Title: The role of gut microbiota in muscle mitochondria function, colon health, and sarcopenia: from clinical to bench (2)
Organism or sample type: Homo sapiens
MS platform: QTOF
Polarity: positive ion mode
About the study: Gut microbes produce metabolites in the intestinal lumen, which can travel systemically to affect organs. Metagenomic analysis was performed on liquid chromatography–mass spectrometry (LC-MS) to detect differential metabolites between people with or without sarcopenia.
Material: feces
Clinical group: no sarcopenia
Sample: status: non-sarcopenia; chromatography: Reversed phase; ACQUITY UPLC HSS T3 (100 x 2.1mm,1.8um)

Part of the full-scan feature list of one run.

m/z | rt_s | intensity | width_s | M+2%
142.098 | 75 | 4.9e3 | 4 | -
190.144 | 75 | 3.2e3 | 4 | -
178.090 | 75 | 6.1e3 | 3 | -
174.124 | 75 | 6.0e3 | 5 | -
240.087 | 75 | 3.0e3 | 4 | -
194.118 | 76 | 8.3e3 | 4 | -
282.134 | 76 | 1.9e3 | 5 | -
196.097 | 77 | 6.1e4 | 4 | -
226.108 | 77 | 1.5e4 | 5 | -
224.128 | 77 | 7.7e3 | 5 | -
96.044 | 77 | 2.5e3 | 6 | -
189.043 | 77 | 5.0e3 | 3 | -
137.046 | 78 | 2.7e4 | 3 | -
291.070 | 78 | 4.0e3 | 4 | -
269.088 | 78 | 2.7e3 | 3 | -
307.044 | 78 | 2.1e3 | 4 | -
218.139 | 79 | 9.2e3 | 5 | -
111.055 | 79 | 5.0e3 | 4 | -
264.109 | 79 | 3.3e3 | 5 | -
209.129 | 79 | 2.3e3 | 9 | -
129.066 | 79 | 1.7e3 | 4 | -
152.057 | 80 | 7.1e3 | 4 | -
284.099 | 80 | 4.5e3 | 4 | -
127.087 | 80 | 3.1e3 | 6 | -
185.092 | 80 | 1.8e3 | 5 | -
244.202 | 81 | 3.7e3 | 5 | -
230.102 | 82 | 2.8e3 | 5 | -
244.100 | 83 | 4.0e3 | 7 | -
82.998 | 83 | 1.7e3 | 76 | -
151.062 | 85 | 3.5e3 | 4 | -
217.155 | 86 | 3.2e3 | 7 | -
291.049 | 87 | 1.7e3 | 6 | -
137.046 | 87 | 5.2e4 | 4 | -
275.075 | 87 | 3.1e3 | 5 | -
186.149 | 88 | 2.7e3 | 7 | -
213.134 | 89 | 3.2e3 | 7 | -
171.033 | 89 | 1.8e3 | 11 | -
434.190 | 90 | 1.3e5 | 5 | 5
152.057 | 91 | 3.6e4 | 5 | -
182.129 | 91 | 3.6e3 | 6 | -
188.107 | 91 | 2.7e3 | 9 | -
172.977 | 91 | 1.9e3 | 68 | -
268.104 | 91 | 3.7e3 | 5 | -
124.024 | 92 | 3.7e3 | 72 | -
190.945 | 93 | 1.9e3 | 5 | -
204.102 | 94 | 1.3e4 | 5 | -
245.161 | 95 | 2.8e3 | 4 | -
223.144 | 97 | 2.1e3 | 6 | -
272.106 | 97 | 1.8e3 | 5 | -
199.192 | 99 | 1.2e4 | 5 | -
214.987 | 99 | 3.3e3 | 63 | -
275.106 | 99 | 1.9e3 | 8 | -
98.976 | 100 | 5.7e4 | 108 | -
173.961 | 100 | 1.2e4 | 63 | -
140.002 | 100 | 6.8e3 | 125 | -
157.018 | 100 | 3.7e3 | 107 | -
114.948 | 100 | 8.8e3 | 61 | -
72.938 | 100 | 4.2e3 | 64 | -
155.975 | 101 | 5.5e3 | 79 | -
224.092 | 102 | 2.1e3 | 4 | -
203.139 | 103 | 3.6e3 | 7 | -
150.055 | 103 | 2.9e3 | 4 | -
268.104 | 103 | 7.7e4 | 3 | 1
170.997 | 103 | 6.4e3 | 5 | -
132.102 | 103 | 1.7e3 | 7 | -
245.982 | 104 | 3.0e3 | 5 | -
152.986 | 104 | 2.8e3 | 5 | -
303.038 | 104 | 1.9e3 | 3 | -
262.110 | 105 | 6.7e3 | 3 | -
189.124 | 105 | 2.4e3 | 5 | -
211.108 | 105 | 2.1e3 | 5 | -
86.097 | 105 | 2.0e3 | 9 | -
159.113 | 105 | 2.0e4 | 4 | -
233.150 | 105 | 2.7e3 | 5 | -
101.060 | 105 | 2.4e3 | 4 | -
86.061 | 105 | 1.8e3 | 4 | -
245.150 | 106 | 3.2e3 | 4 | -
250.094 | 107 | 2.4e3 | 3 | -
173.165 | 108 | 5.5e3 | 3 | -
252.110 | 108 | 5.0e4 | 3 | 1
136.062 | 108 | 2.3e4 | 4 | -
481.188 | 108 | 1.8e3 | 5 | -
120.081 | 109 | 1.4e5 | 4 | -
166.087 | 109 | 1.2e5 | 4 | -
103.055 | 109 | 1.1e4 | 4 | -
131.049 | 109 | 4.6e3 | 3 | -
77.039 | 109 | 3.5e3 | 4 | -
264.054 | 109 | 3.2e3 | 4 | -
107.049 | 109 | 2.5e3 | 4 | -
191.118 | 112 | 9.9e3 | 5 | -
160.076 | 112 | 8.7e3 | 4 | -
205.097 | 112 | 1.1e4 | 5 | -
162.055 | 112 | 6.9e3 | 5 | -
167.056 | 112 | 6.1e3 | 3 | -
210.113 | 112 | 5.2e3 | 6 | -
269.149 | 112 | 2.7e3 | 5 | -
148.076 | 112 | 2.5e3 | 5 | -
127.050 | 113 | 1.4e4 | 3 | -
265.079 | 113 | 2.1e3 | 3 | -
309.180 | 113 | 1.9e3 | 4 | -
231.084 | 114 | 2.4e3 | 5 | -
158.997 | 115 | 3.8e3 | 94 | -
171.113 | 115 | 1.6e3 | 5 | -
151.062 | 116 | 2.4e3 | 3 | -
319.136 | 117 | 1.2e4 | 6 | -
238.118 | 117 | 1.7e3 | 3 | -
203.118 | 118 | 3.7e3 | 5 | -
213.123 | 119 | 1.9e3 | 3 | -
242.113 | 119 | 1.8e3 | 4 | -
208.134 | 120 | 4.5e3 | 4 | -
187.069 | 121 | 2.4e3 | 3 | -
231.170 | 121 | 5.1e3 | 4 | -
223.144 | 121 | 2.0e3 | 4 | -
281.107 | 122 | 2.0e3 | 4 | -
100.076 | 122 | 3.5e4 | 3 | -
217.105 | 122 | 8.2e3 | 3 | -
182.079 | 122 | 5.6e3 | 3 | -
195.122 | 122 | 4.1e3 | 3 | -
160.097 | 122 | 3.2e3 | 3 | -
279.134 | 122 | 2.0e3 | 3 | -
220.118 | 124 | 4.0e4 | 2 | -
242.100 | 124 | 1.8e4 | 2 | -
258.067 | 124 | 2.2e3 | 3 | -
338.053 | 126 | 4.1e5 | 7 | 9
259.080 | 126 | 5.9e4 | 5 | 5
189.027 | 126 | 4.3e4 | 5 | 7
155.039 | 126 | 4.7e3 | 5 | -
360.034 | 126 | 3.0e3 | 4 | 12
257.095 | 128 | 6.4e3 | 3 | -
218.081 | 128 | 2.6e3 | 3 | -
295.165 | 128 | 2.3e3 | 4 | -
226.107 | 128 | 4.2e3 | 4 | -
289.176 | 130 | 1.2e4 | 3 | -
206.118 | 130 | 3.2e3 | 4 | -
231.170 | 131 | 1.1e4 | 3 | -
174.092 | 132 | 6.2e3 | 6 | -
196.144 | 134 | 1.7e3 | 4 | -
237.123 | 134 | 2.2e3 | 3 | -
188.067 | 135 | 1.2e4 | 3 | -
245.088 | 135 | 5.3e3 | 3 | -
267.070 | 135 | 2.6e3 | 2 | -
170.056 | 135 | 2.5e3 | 3 | -
236.103 | 136 | 1.8e4 | 4 | -
185.128 | 136 | 2.6e3 | 3 | -
282.120 | 137 | 3.6e3 | 3 | -
162.055 | 137 | 2.1e3 | 3 | -
283.166 | 138 | 1.9e4 | 3 | -
187.145 | 138 | 1.8e4 | 3 | -
209.126 | 138 | 4.7e3 | 3 | -
145.134 | 138 | 3.4e3 | 3 | -
178.107 | 138 | 2.3e3 | 3 | -
128.071 | 138 | 1.7e3 | 4 | -
86.097 | 138 | 2.0e3 | 4 | -
275.110 | 139 | 3.4e3 | 3 | -
237.160 | 139 | 2.2e3 | 4 | -
346.164 | 140 | 2.9e3 | 3 | -
197.067 | 140 | 3.2e3 | 3 | -
229.154 | 140 | 1.9e3 | 13 | -
295.165 | 141 | 2.0e3 | 3 | -
266.125 | 141 | 2.9e3 | 3 | -
267.170 | 141 | 2.3e3 | 3 | -
210.129 | 142 | 6.2e3 | 3 | -
192.096 | 142 | 4.9e3 | 3 | -
339.036 | 142 | 3.3e3 | 3 | -
193.102 | 142 | 2.7e3 | 3 | -
399.212 | 143 | 2.2e3 | 3 | -
188.070 | 143 | 1.0e4 | 3 | -
205.097 | 143 | 7.1e3 | 3 | -
261.131 | 144 | 3.3e4 | 2 | -
239.149 | 144 | 1.8e4 | 3 | -
277.105 | 144 | 2.2e3 | 2 | -
256.175 | 144 | 2.2e3 | 2 | -
249.123 | 144 | 2.9e3 | 3 | -
231.170 | 144 | 1.7e3 | 3 | -
539.230 | 145 | 1.7e3 | 7 | -
185.012 | 145 | 1.7e3 | 3 | -
200.047 | 146 | 1.1e4 | 3 | 24
154.042 | 147 | 6.6e3 | 3 | 34
274.128 | 147 | 2.1e3 | 3 | -
309.158 | 147 | 3.9e3 | 4 | -
271.081 | 148 | 4.8e3 | 3 | -
293.063 | 148 | 2.9e3 | 3 | -
181.072 | 149 | 2.7e3 | 3 | -
350.233 | 150 | 8.0e3 | 2 | -
187.180 | 150 | 1.8e3 | 3 | -
271.166 | 151 | 2.7e4 | 10 | -
100.076 | 152 | 8.9e3 | 3 | -
174.112 | 152 | 2.2e3 | 3 | -
196.095 | 152 | 2.1e3 | 3 | -
325.176 | 153 | 1.4e4 | 3 | -
264.159 | 154 | 1.7e3 | 4 | -
350.233 | 157 | 6.2e3 | 3 | -
319.136 | 157 | 3.7e3 | 3 | -
314.180 | 157 | 1.7e3 | 3 | -
295.165 | 158 | 1.8e4 | 3 | -
245.186 | 158 | 3.2e3 | 3 | -
305.157 | 160 | 3.3e4 | 2 | 2
300.202 | 160 | 1.8e4 | 2 | -
283.175 | 160 | 1.3e4 | 2 | -
321.131 | 160 | 2.7e3 | 2 | -
248.114 | 162 | 5.3e3 | 3 | -
297.181 | 162 | 2.7e3 | 4 | -
460.276 | 162 | 2.1e3 | 3 | -
223.142 | 163 | 2.9e3 | 2 | -
201.160 | 164 | 9.7e3 | 3 | -
114.092 | 166 | 4.4e3 | 3 | -
245.186 | 166 | 3.1e3 | 4 | -
101.950 | 166 | 2.8e3 | 164 | -
210.112 | 167 | 1.9e3 | 3 | -
144.081 | 169 | 2.4e3 | 3 | -
290.139 | 169 | 1.7e3 | 3 | -
298.097 | 169 | 1.2e4 | 3 | 5
136.062 | 169 | 2.1e3 | 3 | -
311.158 | 169 | 1.9e3 | 3 | -
310.147 | 170 | 2.7e3 | 3 | -
196.097 | 170 | 7.0e3 | 3 | -
256.190 | 171 | 2.0e3 | 5 | -
130.159 | 171 | 1.7e3 | 4 | -
363.162 | 172 | 1.7e3 | 3 | -
358.207 | 172 | 1.7e3 | 2 | -
309.180 | 173 | 2.5e3 | 3 | -
344.228 | 174 | 2.5e4 | 2 | -
349.183 | 174 | 1.7e4 | 3 | 2
327.201 | 174 | 5.4e3 | 2 | -
365.157 | 174 | 1.9e3 | 3 | -
385.175 | 174 | 8.7e3 | 3 | -
325.176 | 175 | 3.5e3 | 4 | -
200.175 | 176 | 4.2e3 | 3 | -
234.133 | 176 | 2.3e3 | 3 | -
188.107 | 177 | 2.3e3 | 6 | -
541.337 | 177 | 2.0e3 | 3 | -
162.055 | 178 | 1.7e4 | 3 | -
208.060 | 178 | 1.0e4 | 3 | -
230.043 | 178 | 9.0e3 | 3 | -
190.050 | 178 | 1.8e3 | 3 | -
246.008 | 178 | 1.7e3 | 3 | -
214.155 | 178 | 1.2e4 | 3 | -
266.175 | 178 | 2.0e3 | 3 | -
195.088 | 180 | 3.9e3 | 2 | -
309.181 | 181 | 1.6e3 | 3 | -
241.203 | 182 | 7.9e3 | 3 | -
110.065 | 183 | 1.3e4 | 3 | -
185.097 | 183 | 3.5e3 | 2 | -
82.071 | 183 | 2.2e3 | 3 | -
231.113 | 185 | 4.4e3 | 3 | -
371.227 | 185 | 2.5e3 | 2 | -
525.266 | 185 | 2.2e3 | 3 | -
158.096 | 185 | 2.0e3 | 4 | -
388.254 | 185 | 2.7e4 | 2 | -
393.209 | 185 | 1.4e4 | 2 | -
409.183 | 185 | 2.0e3 | 3 | -
525.266 | 190 | 1.6e3 | 3 | -
231.113 | 191 | 2.9e3 | 3 | -
185.109 | 191 | 1.8e3 | 2 | -
248.164 | 191 | 2.4e3 | 4 | -
472.274 | 191 | 1.7e3 | 3 | -
477.230 | 192 | 1.7e3 | 3 | -
275.139 | 193 | 6.1e3 | 3 | -
302.197 | 193 | 4.2e3 | 3 | -
432.280 | 195 | 4.2e4 | 2 | 2
437.235 | 195 | 1.7e4 | 2 | -
453.209 | 195 | 2.4e3 | 2 | -
215.175 | 195 | 2.0e3 | 3 | -
415.253 | 195 | 1.7e3 | 2 | -
274.144 | 196 | 1.3e4 | 3 | -
258.206 | 196 | 2.7e3 | 3 | -
227.081 | 198 | 8.3e3 | 7 | -
274.202 | 198 | 3.1e3 | 2 | -
235.182 | 199 | 9.1e5 | 5 | 1
86.097 | 199 | 4.3e4 | 4 | -
257.163 | 199 | 4.1e3 | 3 | -
521.255 | 200 | 3.1e3 | 3 | -
516.300 | 200 | 3.0e3 | 3 | -
224.091 | 202 | 2.2e3 | 4 | -
164.071 | 202 | 2.3e3 | 3 | -
246.073 | 202 | 1.7e3 | 3 | -
476.307 | 203 | 5.2e4 | 2 | 2
481.262 | 203 | 1.8e4 | 2 | 3
497.235 | 203 | 2.5e3 | 2 | -
322.201 | 204 | 1.8e3 | 3 | -
325.155 | 205 | 1.8e3 | 3 | -
183.092 | 206 | 4.4e3 | 4 | -
493.281 | 207 | 3.6e4 | 3 | 3
560.326 | 208 | 5.3e3 | 3 | -
565.282 | 208 | 3.5e3 | 3 | -
184.096 | 209 | 2.0e3 | 5 | -
520.333 | 211 | 5.3e4 | 2 | 2
525.288 | 211 | 1.6e4 | 2 | 3
541.261 | 211 | 2.3e3 | 3 | -
146.060 | 212 | 2.5e3 | 3 | -
267.120 | 212 | 1.8e3 | 4 | -
193.122 | 213 | 1.7e3 | 3 | -
323.160 | 214 | 4.5e3 | 3 | -
604.353 | 215 | 7.9e3 | 3 | -
609.308 | 215 | 4.2e3 | 3 | -
564.359 | 218 | 4.0e4 | 2 | 2
569.314 | 218 | 1.3e4 | 2 | -
126.092 | 218 | 1.9e3 | 3 | -
314.232 | 220 | 2.0e3 | 3 | -
250.180 | 221 | 4.4e3 | 3 | -
170.117 | 221 | 2.9e3 | 3 | -
648.379 | 221 | 8.0e3 | 2 | -
653.333 | 221 | 3.5e3 | 2 | -
546.232 | 223 | 2.4e3 | 3 | -
446.295 | 224 | 2.1e3 | 2 | -
608.385 | 224 | 2.7e4 | 2 | 3
613.340 | 224 | 7.7e3 | 2 | -
692.405 | 227 | 6.7e3 | 3 | -
251.175 | 227 | 4.8e3 | 3 | -
697.359 | 227 | 2.7e3 | 3 | -
652.411 | 230 | 1.5e4 | 2 | 4
657.365 | 230 | 4.4e3 | 3 | -
148.076 | 230 | 3.2e3 | 3 | -
208.097 | 230 | 2.0e3 | 3 | -
490.322 | 232 | 2.4e3 | 2 | -
736.430 | 232 | 4.3e3 | 2 | -
269.142 | 232 | 2.5e3 | 3 | -
241.146 | 232 | 1.8e3 | 4 | -
134.060 | 233 | 3.9e3 | 3 | -
291.125 | 233 | 2.2e3 | 3 | -
232.028 | 233 | 1.8e3 | 3 | -
235.107 | 234 | 3.4e3 | 3 | -
257.090 | 234 | 2.9e3 | 3 | -
696.436 | 234 | 8.8e3 | 2 | -
307.165 | 234 | 2.7e3 | 2 | -
701.391 | 234 | 2.3e3 | 2 | -
250.180 | 236 | 1.9e3 | 3 | -
404.170 | 236 | 2.2e3 | 4 | -
520.794 | 237 | 2.7e3 | 3 | -
518.317 | 237 | 2.5e3 | 4 | -
780.456 | 237 | 2.5e3 | 3 | -
740.462 | 239 | 4.7e3 | 2 | -
238.107 | 240 | 2.3e3 | 3 | -
164.070 | 240 | 1.9e3 | 3 | -
540.330 | 240 | 3.7e3 | 4 | -
307.165 | 240 | 3.1e3 | 3 | -
542.808 | 240 | 2.7e3 | 4 | -
329.147 | 240 | 2.1e3 | 3 | -
242.211 | 241 | 4.5e3 | 4 | -
562.343 | 243 | 5.4e3 | 4 | -
564.821 | 243 | 4.9e3 | 4 | -
784.487 | 244 | 2.4e3 | 3 | -
146.060 | 244 | 1.9e4 | 3 | -
130.065 | 244 | 3.1e3 | 3 | -
182.081 | 246 | 3.3e3 | 5 | -
584.356 | 247 | 6.8e3 | 4 | -
586.834 | 247 | 5.5e3 | 4 | -
243.091 | 247 | 3.2e3 | 3 | -
337.175 | 248 | 3.5e3 | 5 | 15
828.514 | 248 | 1.7e3 | 2 | -
359.157 | 248 | 4.9e3 | 5 | -
164.070 | 248 | 1.9e3 | 5 | -
608.847 | 249 | 7.9e3 | 4 | -
606.369 | 250 | 9.0e3 | 3 | -
611.325 | 250 | 1.9e3 | 3 | -
628.383 | 252 | 8.8e3 | 4 | -
630.860 | 252 | 7.9e3 | 4 | -
633.337 | 252 | 2.0e3 | 4 | -
381.201 | 254 | 4.0e3 | 3 | 9
509.272 | 255 | 4.5e3 | 3 | -
650.395 | 255 | 8.8e3 | 4 | -
652.873 | 255 | 6.6e3 | 4 | -
218.212 | 257 | 1.7e4 | 3 | -
674.886 | 257 | 6.8e3 | 4 | -
351.191 | 257 | 1.9e3 | 3 | -
672.408 | 258 | 8.3e3 | 4 | -
694.422 | 260 | 5.5e3 | 4 | -
696.899 | 260 | 5.1e3 | 3 | -
107.070 | 260 | 4.9e3 | 8 | -
185.115 | 261 | 7.5e4 | 7 | -
89.060 | 261 | 4.5e3 | 8 | -
163.133 | 262 | 1.5e4 | 8 | -
468.248 | 262 | 1.9e3 | 7 | -
718.912 | 262 | 3.7e3 | 4 | -
716.434 | 263 | 4.4e3 | 4 | -
261.101 | 263 | 3.7e3 | 7 | -
337.175 | 263 | 3.0e3 | 3 | -
359.157 | 263 | 2.9e3 | 3 | -
262.238 | 264 | 4.0e3 | 3 | -
738.447 | 265 | 3.1e3 | 4 | -
740.925 | 265 | 2.8e3 | 4 | -
281.005 | 265 | 7.3e3 | 3 | 8
507.255 | 265 | 1.7e3 | 3 | -
609.326 | 266 | 2.0e3 | 4 | -
607.311 | 266 | 1.7e3 | 5 | -
760.460 | 267 | 2.1e3 | 4 | -
762.937 | 267 | 1.8e3 | 4 | -
237.154 | 269 | 1.0e5 | 3 | 1
178.117 | 269 | 2.4e4 | 3 | -
259.135 | 269 | 1.2e4 | 3 | -
473.299 | 269 | 1.1e4 | 2 | -
315.086 | 269 | 1.7e3 | 4 | -
177.110 | 269 | 1.2e4 | 3 | -
236.147 | 269 | 3.2e3 | 3 | -
176.102 | 269 | 2.1e3 | 4 | -
210.112 | 271 | 1.7e3 | 9 | -
351.191 | 272 | 3.3e3 | 5 | -
607.311 | 272 | 2.2e3 | 8 | -
181.024 | 276 | 2.6e3 | 3 | -
319.166 | 277 | 3.1e4 | 2 | 2
